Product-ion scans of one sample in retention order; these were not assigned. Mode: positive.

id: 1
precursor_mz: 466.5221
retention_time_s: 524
msms:
  83.048: 0.288
  98.980: 1.000
  116.992: 0.630
  133.080: 0.658
  134.087: 0.356
  247.835: 0.288
  270.316: 0.452
  335.182: 0.329
  459.696: 0.329
  464.487: 0.329

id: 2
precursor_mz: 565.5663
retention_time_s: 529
msms:
  189.163: 0.118
  252.271: 0.150
  282.280: 1.000
  300.289: 0.294
  309.324: 0.211
  310.312: 0.252
  562.321: 0.320
  562.605: 0.147
  563.382: 0.169
  565.573: 0.636

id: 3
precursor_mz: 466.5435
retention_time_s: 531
msms:
  98.983: 1.000
  123.081: 0.553
  133.079: 0.596
  184.160: 0.702
  207.045: 0.830
  224.064: 0.681
  298.191: 0.681
  319.877: 0.851
  353.283: 0.660
  357.078: 0.575

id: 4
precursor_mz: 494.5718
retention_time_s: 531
msms:
  98.982: 0.409
  205.100: 0.070
  251.163: 0.070
  278.134: 0.078
  328.025: 0.068
  355.254: 0.073
  377.219: 0.068
  437.221: 0.078
  453.338: 0.112
  494.569: 1.000

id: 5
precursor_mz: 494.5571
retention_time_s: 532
msms:
  98.982: 1.000
  140.060: 0.260
  184.126: 0.279
  203.125: 0.162
  229.038: 0.208
  264.268: 0.195
  283.258: 0.162
  433.242: 0.195
  435.357: 0.305
  491.544: 0.162

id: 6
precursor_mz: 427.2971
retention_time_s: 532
msms:
  119.084: 0.087
  123.121: 0.134
  165.085: 0.159
  167.031: 0.078
  203.064: 0.072
  203.108: 0.078
  268.859: 0.112
  295.270: 0.075
  381.265: 0.087
  427.302: 1.000

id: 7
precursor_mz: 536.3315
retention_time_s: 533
msms:
  253.042: 0.195
  282.278: 1.000
  283.280: 0.296
  299.303: 0.231
  365.170: 0.112
  373.105: 0.210
  421.223: 0.112
  475.284: 0.112
  477.297: 0.216
  533.354: 0.204

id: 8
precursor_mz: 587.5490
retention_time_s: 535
msms:
  109.039: 0.072
  118.088: 0.085
  175.130: 0.101
  229.139: 0.063
  264.262: 0.063
  285.811: 0.074
  540.034: 0.077
  544.190: 0.066
  584.552: 0.074
  587.553: 1.000

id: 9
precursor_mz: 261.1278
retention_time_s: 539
msms:
  146.061: 0.055
  206.164: 0.092
  261.129: 1.000

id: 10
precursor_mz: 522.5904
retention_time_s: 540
msms:
  139.021: 0.303
  190.902: 1.000
  191.895: 0.438
  224.070: 0.247
  270.298: 0.427
  299.061: 0.584
  390.806: 0.292
  479.326: 0.337
  520.332: 0.371
  520.481: 0.371

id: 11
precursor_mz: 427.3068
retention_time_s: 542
msms:
  239.234: 0.073
  247.173: 0.100
  251.719: 0.108
  254.967: 0.105
  305.141: 0.067
  313.028: 0.067
  385.239: 0.100
  407.281: 0.067
  410.258: 0.081
  427.304: 1.000

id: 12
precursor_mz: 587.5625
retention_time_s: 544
msms:
  80.949: 0.841
  88.046: 0.705
  145.102: 0.705
  157.121: 0.864
  248.865: 0.773
  261.188: 0.818
  268.716: 0.909
  419.129: 0.841
  531.240: 1.000
  532.234: 0.841

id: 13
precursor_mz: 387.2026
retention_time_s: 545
msms:
  133.087: 0.094
  147.107: 0.088
  162.907: 0.075
  163.146: 0.084
  223.062: 0.141
  299.067: 0.075
  308.260: 0.081
  339.335: 0.141
  385.257: 0.425
  387.199: 1.000

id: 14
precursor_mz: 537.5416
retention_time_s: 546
msms:
  111.087: 0.069
  117.088: 0.073
  225.046: 0.069
  281.292: 0.157
  282.278: 1.000
  299.306: 0.296
  300.285: 0.126
  311.165: 0.089
  363.075: 0.144
  535.340: 0.077

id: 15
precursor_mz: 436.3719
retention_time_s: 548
msms:
  85.100: 0.031
  98.982: 1.000
  116.993: 0.118
  267.171: 0.034
  268.178: 0.036
  434.363: 0.034

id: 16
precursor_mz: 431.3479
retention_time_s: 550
msms:
  98.949: 0.098
  98.983: 0.226
  137.058: 0.105
  151.070: 0.135
  165.055: 0.183
  167.069: 0.536
  175.071: 0.113
  235.137: 0.128
  429.307: 0.130
  431.353: 1.000

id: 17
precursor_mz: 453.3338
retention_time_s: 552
msms:
  98.982: 0.035
  187.037: 0.437
  188.039: 0.170
  203.124: 0.032
  205.050: 0.075
  243.228: 0.034
  291.158: 0.042
  375.210: 0.033
  394.198: 0.038
  453.331: 1.000

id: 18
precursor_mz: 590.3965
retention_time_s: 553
msms:
  86.059: 0.063
  115.051: 0.063
  149.135: 0.059
  157.106: 0.069
  261.220: 0.065
  291.716: 0.059
  310.306: 0.189
  587.547: 1.000
  588.548: 0.343
  590.396: 0.076

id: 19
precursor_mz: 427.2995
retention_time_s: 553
msms:
  165.050: 0.128
  167.066: 0.093
  192.109: 0.072
  193.086: 0.068
  240.150: 0.065
  297.155: 0.086
  375.315: 0.070
  379.286: 0.068
  383.260: 0.072
  427.303: 1.000

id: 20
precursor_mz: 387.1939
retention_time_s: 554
msms:
  107.058: 0.077
  123.110: 0.049
  223.055: 0.052
  283.265: 0.057
  298.191: 0.057
  322.325: 0.052
  385.257: 0.291
  385.292: 0.301
  385.345: 0.067
  387.198: 1.000

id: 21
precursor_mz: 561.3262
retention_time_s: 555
msms:
  281.292: 0.144
  282.279: 0.716
  299.304: 0.216
  309.321: 0.161
  310.308: 1.000
  327.332: 0.173
  515.324: 0.207
  559.376: 0.974
  559.537: 0.135
  561.328: 0.959

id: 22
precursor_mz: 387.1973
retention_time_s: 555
msms:
  183.948: 0.056
  186.883: 0.076
  205.202: 0.062
  211.163: 0.085
  240.106: 0.079
  283.149: 0.073
  339.345: 0.179
  341.197: 0.094
  385.254: 0.384
  387.197: 1.000

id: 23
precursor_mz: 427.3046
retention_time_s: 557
msms:
  89.059: 0.068
  90.979: 0.126
  144.097: 0.080
  177.061: 0.089
  263.157: 0.077
  291.181: 0.123
  413.354: 0.077
  425.290: 0.074
  425.320: 0.074
  427.305: 1.000

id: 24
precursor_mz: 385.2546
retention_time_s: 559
msms:
  107.083: 0.164
  125.132: 0.130
  225.163: 0.158
  320.317: 0.220
  321.320: 0.147
  338.340: 0.294
  338.378: 0.130
  341.194: 0.480
  383.276: 1.000
  383.344: 0.209

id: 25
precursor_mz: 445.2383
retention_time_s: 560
msms:
  87.042: 0.071
  140.066: 0.137
  145.121: 0.082
  243.131: 0.087
  267.198: 0.085
  277.909: 0.096
  399.230: 0.115
  443.295: 0.221
  443.335: 0.467
  445.238: 1.000

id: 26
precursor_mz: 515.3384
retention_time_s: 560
msms:
  117.091: 0.333
  170.038: 0.369
  170.913: 0.429
  175.137: 0.357
  190.900: 1.000
  290.829: 0.488
  309.842: 0.488
  327.176: 0.452
  469.785: 0.488
  474.509: 0.405

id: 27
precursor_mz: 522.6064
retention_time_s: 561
msms:
  188.905: 0.299
  190.901: 1.000
  194.092: 0.168
  208.908: 0.375
  233.173: 0.190
  308.829: 0.152
  352.977: 0.163
  369.744: 0.158
  519.404: 0.206
  520.580: 0.326

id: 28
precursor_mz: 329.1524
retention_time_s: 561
msms:
  139.036: 0.076
  175.000: 0.062
  240.092: 0.057
  240.870: 0.090
  270.281: 0.076
  283.154: 0.133
  294.214: 0.062
  327.207: 0.062
  327.375: 0.050
  329.156: 1.000

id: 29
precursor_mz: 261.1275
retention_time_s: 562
msms:
  90.976: 0.043
  166.119: 0.080
  231.026: 0.221
  243.036: 0.064
  244.174: 0.056
  246.050: 0.061
  261.128: 1.000

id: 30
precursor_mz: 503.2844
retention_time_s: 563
msms:
  121.063: 0.101
  163.114: 0.111
  320.311: 0.139
  324.842: 0.097
  343.099: 0.090
  399.219: 0.104
  457.274: 0.205
  501.339: 0.243
  501.513: 0.125
  503.284: 1.000

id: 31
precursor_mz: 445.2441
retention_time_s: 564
msms:
  167.068: 0.078
  345.243: 0.083
  389.239: 0.072
  399.234: 0.164
  400.235: 0.115
  400.269: 0.083
  429.094: 0.092
  438.755: 0.083
  443.337: 0.362
  445.239: 1.000

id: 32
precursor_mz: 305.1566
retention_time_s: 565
msms:
  137.132: 0.034
  138.892: 0.045
  161.091: 0.047
  169.097: 0.038
  184.124: 0.053
  264.094: 0.055
  305.154: 1.000

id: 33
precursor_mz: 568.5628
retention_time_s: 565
msms:
  281.292: 0.162
  282.279: 1.000
  283.283: 0.164
  299.307: 0.316
  309.328: 0.315
  310.309: 0.750
  311.316: 0.269
  565.564: 0.881
  566.575: 0.427
  568.562: 0.276

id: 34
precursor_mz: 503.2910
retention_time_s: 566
msms:
  118.088: 0.296
  167.066: 0.306
  175.129: 0.408
  180.997: 0.316
  275.126: 0.428
  457.272: 0.623
  458.274: 0.316
  499.544: 0.326
  500.379: 0.408
  501.366: 1.000

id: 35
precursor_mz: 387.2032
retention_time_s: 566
msms:
  89.048: 0.053
  221.037: 0.067
  280.302: 0.056
  322.319: 0.065
  341.187: 0.102
  342.197: 0.053
  385.259: 0.252
  385.283: 0.213
  385.338: 0.083
  387.198: 1.000

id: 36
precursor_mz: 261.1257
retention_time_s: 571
msms:
  90.971: 0.824
  91.978: 0.676
  121.077: 0.706
  138.106: 0.852
  184.888: 0.676
  228.893: 0.735
  243.886: 1.000
  245.145: 0.706
  246.051: 0.765

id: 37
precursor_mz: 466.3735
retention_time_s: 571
msms:
  85.102: 0.981
  98.983: 1.000
  108.082: 0.731
  133.084: 0.404
  167.048: 0.385
  179.105: 0.500
  239.151: 0.385
  370.200: 0.442
  421.353: 0.904
  464.213: 0.481

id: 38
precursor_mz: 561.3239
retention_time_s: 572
msms:
  126.092: 0.116
  132.074: 0.140
  282.279: 0.358
  310.310: 0.299
  375.177: 0.119
  472.968: 0.105
  558.472: 0.110
  559.385: 0.933
  559.514: 0.369
  561.326: 1.000

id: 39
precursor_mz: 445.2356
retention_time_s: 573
msms:
  99.074: 0.102
  107.963: 0.114
  221.132: 0.125
  249.189: 0.122
  276.930: 0.082
  299.140: 0.102
  383.323: 0.098
  399.230: 0.392
  442.294: 0.090
  443.338: 1.000

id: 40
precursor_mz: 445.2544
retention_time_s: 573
msms:
  107.969: 0.133
  259.167: 0.080
  272.920: 0.100
  277.029: 0.120
  281.089: 0.083
  325.233: 0.110
  383.022: 0.087
  399.242: 0.100
  438.189: 0.113
  443.329: 1.000

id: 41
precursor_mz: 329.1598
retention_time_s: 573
msms:
  85.058: 0.081
  90.975: 0.065
  179.066: 0.071
  227.069: 0.075
  282.284: 0.106
  311.179: 0.149
  314.218: 0.071
  326.357: 0.093
  327.269: 0.093
  329.155: 1.000

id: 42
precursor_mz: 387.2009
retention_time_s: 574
msms:
  163.146: 0.052
  190.906: 0.077
  235.134: 0.088
  283.154: 0.095
  287.101: 0.054
  339.344: 0.068
  341.200: 0.179
  385.257: 0.222
  385.296: 0.145
  387.199: 1.000

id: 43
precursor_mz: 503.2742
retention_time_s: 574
msms:
  98.969: 0.351
  157.081: 0.351
  180.881: 0.511
  189.113: 0.340
  199.171: 0.330
  437.286: 0.489
  455.320: 0.500
  457.282: 0.808
  501.328: 1.000
  501.376: 0.415

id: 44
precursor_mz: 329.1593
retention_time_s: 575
msms:
  162.912: 0.064
  167.065: 0.069
  207.119: 0.085
  221.136: 0.064
  240.115: 0.060
  281.105: 0.076
  283.150: 0.066
  302.821: 0.071
  327.246: 0.076
  329.159: 1.000

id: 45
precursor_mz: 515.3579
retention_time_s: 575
msms:
  85.096: 0.085
  180.109: 0.080
  233.907: 0.070
  263.274: 0.070
  469.321: 0.073
  512.411: 0.093
  513.330: 0.070
  513.370: 0.116
  513.479: 0.106
  515.354: 1.000

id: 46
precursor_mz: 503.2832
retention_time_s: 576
msms:
  125.978: 0.073
  158.016: 0.092
  168.075: 0.123
  211.135: 0.105
  305.197: 0.081
  337.002: 0.094
  457.271: 0.202
  500.246: 0.087
  501.339: 0.092
  503.283: 1.000

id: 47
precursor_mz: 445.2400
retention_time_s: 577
msms:
  203.160: 0.072
  249.184: 0.058
  381.807: 0.065
  399.236: 0.126
  426.333: 0.083
  442.291: 0.063
  443.197: 0.101
  443.282: 0.151
  443.331: 0.445
  445.243: 1.000

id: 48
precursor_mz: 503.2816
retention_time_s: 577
msms:
  80.945: 0.053
  166.083: 0.063
  186.136: 0.049
  195.080: 0.057
  375.196: 0.059
  415.230: 0.061
  457.281: 0.158
  458.277: 0.129
  501.340: 0.262
  503.281: 1.000

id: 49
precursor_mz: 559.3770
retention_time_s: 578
msms:
  87.042: 0.190
  88.054: 0.079
  124.082: 0.074
  190.138: 0.095
  229.147: 0.107
  457.281: 0.084
  536.912: 0.084
  556.367: 0.214
  557.365: 0.158
  559.382: 1.000

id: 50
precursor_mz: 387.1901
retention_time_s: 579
msms:
  98.981: 0.131
  151.148: 0.094
  168.071: 0.105
  203.141: 0.101
  239.966: 0.082
  247.975: 0.097
  251.197: 0.097
  302.826: 0.097
  341.194: 0.127
  385.262: 1.000

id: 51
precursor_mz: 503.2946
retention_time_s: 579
msms:
  93.065: 0.490
  140.970: 0.531
  255.002: 0.755
  342.780: 0.572
  437.213: 0.592
  457.283: 1.000
  458.282: 0.531
  458.908: 0.837
  463.215: 0.653
  501.124: 0.510

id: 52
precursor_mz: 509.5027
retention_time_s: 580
msms:
  117.091: 0.220
  184.890: 0.220
  254.249: 1.000
  255.250: 0.210
  281.292: 0.196
  282.277: 0.972
  283.274: 0.294
  310.310: 0.173
  381.192: 0.220
  507.344: 0.374

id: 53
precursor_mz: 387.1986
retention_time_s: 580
msms:
  191.001: 0.057
  226.948: 0.066
  241.236: 0.063
  251.179: 0.066
  338.276: 0.054
  340.352: 0.069
  341.187: 0.063
  385.254: 0.217
  385.301: 0.151
  387.198: 1.000

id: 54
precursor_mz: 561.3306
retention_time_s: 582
msms:
  123.115: 0.082
  206.145: 0.109
  299.293: 0.098
  301.070: 0.080
  310.297: 0.157
  457.273: 0.106
  515.318: 0.153
  559.380: 0.920
  559.517: 0.401
  561.326: 1.000

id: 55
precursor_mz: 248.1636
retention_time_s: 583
msms:
  124.086: 1.000
  125.089: 0.199
  148.084: 0.100
  162.052: 0.033
  165.108: 0.049
  189.113: 0.033
  206.140: 0.089
  207.143: 0.037
  231.142: 0.033

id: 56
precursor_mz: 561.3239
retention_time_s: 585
msms:
  175.137: 0.052
  282.274: 0.074
  310.306: 0.094
  355.217: 0.052
  457.300: 0.075
  504.339: 0.053
  515.325: 0.104
  559.382: 0.499
  559.523: 0.400
  561.323: 1.000

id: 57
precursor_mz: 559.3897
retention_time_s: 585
msms:
  87.043: 1.000
  206.139: 0.303
  322.963: 0.279
  352.193: 0.287
  509.328: 0.270
  515.314: 0.443
  556.362: 0.524
  556.557: 0.418
  557.373: 0.492
  557.485: 0.320

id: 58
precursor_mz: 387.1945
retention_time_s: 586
msms:
  140.068: 0.048
  239.997: 0.055
  283.151: 0.046
  317.199: 0.046
  325.207: 0.053
  341.197: 0.073
  371.221: 0.044
  385.256: 0.302
  385.313: 0.096
  387.196: 1.000

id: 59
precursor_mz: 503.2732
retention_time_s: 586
msms:
  154.056: 0.059
  305.287: 0.051
  311.300: 0.046
  364.986: 0.040
  440.700: 0.040
  457.271: 0.069
  473.482: 0.063
  485.689: 0.076
  501.339: 0.143
  503.281: 1.000

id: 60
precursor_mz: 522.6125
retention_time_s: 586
msms:
  186.931: 0.629
  190.899: 1.000
  191.909: 0.484
  200.934: 0.484
  242.169: 0.549
  298.315: 0.645
  465.283: 0.516
  478.965: 0.549
  479.332: 0.532
  520.573: 0.565

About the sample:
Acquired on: maXis
Study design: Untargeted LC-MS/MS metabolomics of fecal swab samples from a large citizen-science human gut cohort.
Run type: blank
Data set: AmericanGut3K dataset
